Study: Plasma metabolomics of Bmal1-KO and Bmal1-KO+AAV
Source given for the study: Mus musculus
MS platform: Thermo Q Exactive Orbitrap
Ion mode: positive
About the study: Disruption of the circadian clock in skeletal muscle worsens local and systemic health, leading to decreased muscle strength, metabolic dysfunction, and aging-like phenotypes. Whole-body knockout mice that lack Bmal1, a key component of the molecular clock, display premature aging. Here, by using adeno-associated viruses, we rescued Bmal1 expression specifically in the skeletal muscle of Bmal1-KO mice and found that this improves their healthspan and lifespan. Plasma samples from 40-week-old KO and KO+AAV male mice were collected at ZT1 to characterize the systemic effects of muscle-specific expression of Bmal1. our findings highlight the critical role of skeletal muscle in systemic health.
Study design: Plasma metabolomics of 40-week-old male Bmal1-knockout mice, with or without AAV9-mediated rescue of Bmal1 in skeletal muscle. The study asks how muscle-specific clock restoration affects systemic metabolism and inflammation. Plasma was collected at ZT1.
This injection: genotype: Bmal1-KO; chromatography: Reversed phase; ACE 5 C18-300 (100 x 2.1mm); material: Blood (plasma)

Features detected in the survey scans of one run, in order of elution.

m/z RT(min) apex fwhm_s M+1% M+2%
99.969 0.06 7.8e5 1 - -
217.147 0.06 3.9e5 1 - -
160.964 0.06 2.9e5 1 - -
119.957 0.06 2.7e5 1 - -
199.000 0.06 1.7e5 1 - -
327.917 0.06 1.1e6 1 - -
335.165 0.06 1.0e6 1 - -
213.982 0.06 1.0e6 1 - -
157.973 0.06 1.0e6 1 - -
430.378 0.06 9.9e5 1 35 -
101.011 0.06 8.9e5 1 - -
147.976 0.06 8.9e5 1 - -
92.504 0.06 8.7e5 1 - -
79.997 0.06 8.2e5 1 - -
102.509 0.06 7.7e5 1 - -
107.518 0.06 7.6e5 1 - -
359.165 0.06 7.6e5 1 - -
415.260 0.06 7.6e5 1 - -
197.000 0.06 7.3e5 1 - -
91.006 0.06 6.9e5 1 - -
337.165 0.06 6.6e5 1 - -
226.179 0.06 6.3e5 1 - -
185.982 0.06 5.9e5 1 - -
147.952 0.06 5.8e5 1 - -
118.028 0.06 5.8e5 1 - -
88.076 0.06 5.7e5 1 - -
106.520 0.06 5.3e5 1 - -
326.919 0.06 5.1e5 1 - -
432.263 0.06 5.1e5 1 - -
163.964 0.06 5.1e5 1 - -
419.254 0.06 4.9e5 1 - -
120.015 0.06 4.9e5 1 - -
125.972 0.06 4.7e5 1 - -
119.025 0.06 4.6e5 1 - -
70.992 0.06 4.6e5 1 - -
135.969 0.06 3.9e5 1 - -
113.518 0.06 3.8e5 1 - -
119.523 0.06 3.7e5 1 - -
339.161 0.06 3.6e5 1 - -
504.343 0.06 3.2e5 1 - -
104.512 0.06 1.5e5 1 - -
175.480 0.06 1.2e5 1 - -
228.195 0.06 1.1e6 1 - -
784.584 0.06 8.3e5 1 45 -
101.071 0.06 4.3e5 1 - -
196.016 0.06 4.2e5 1 - -
78.501 0.06 3.8e5 1 - -
244.190 0.06 3.4e5 1 - -
250.177 0.06 3.3e5 1 - -
125.071 0.06 3.1e5 1 - -
339.181 0.06 2.8e5 1 - -
215.980 0.06 2.4e5 1 - -
116.030 0.06 2.2e5 1 - -
228.007 0.06 2.2e5 1 - -
247.166 0.06 2.1e5 1 - -
74.061 0.07 3.5e5 1 - -
108.081 0.07 3.2e5 1 - -
123.091 0.07 2.6e5 1 - -
116.107 0.07 2.2e5 1 - -
97.076 0.07 1.9e5 1 - -
152.477 0.07 1.4e5 2 - -
143.039 0.07 1.1e6 3 - -
147.970 0.07 1.1e6 1 - -
102.091 0.07 9.7e5 1 - -
167.012 0.07 5.8e5 1 - -
102.536 0.07 3.4e5 1 - -
95.044 0.07 2.9e5 1 - -
122.547 0.07 2.1e5 1 - -
146.972 0.07 1.4e5 1 - -
156.975 0.07 1.2e5 1 - -
282.909 0.07 3.2e5 1 - -
241.883 0.07 2.6e5 1 - -
108.023 0.07 2.2e5 2 - -
156.966 0.08 7.1e5 3 - -
158.002 0.08 6.3e5 30 - -
128.971 0.08 5.9e5 2 - -
169.997 0.08 5.6e5 1 - -
169.977 0.08 5.3e5 2 14 -
165.982 0.08 4.2e5 2 - -
195.993 0.08 3.6e5 3 - -
208.943 0.08 2.7e5 2 - -
197.992 0.08 1.8e5 2 - -
249.969 0.08 1.8e5 1 - -
236.938 0.08 1.5e5 31 - -
214.003 0.08 1.4e5 1 - -
167.998 0.08 1.4e5 3 - -
126.972 0.08 1.3e5 11 - -
275.888 0.08 1.3e5 2 - -
176.971 0.08 1.0e6 28 - -
178.990 0.08 2.4e5 3 - -
226.953 0.08 1.7e5 4 - -
114.971 0.09 1.5e5 33 - -
127.075 0.13 4.2e5 32 - -
144.065 0.13 1.2e5 11 - -
84.045 0.13 1.1e5 24 - -
120.023 0.15 7.0e5 29 - -
99.044 0.15 4.7e5 33 - -
148.039 0.15 1.8e5 31 - -
111.044 0.15 1.7e5 36 - -
163.075 0.15 1.2e5 33 - -
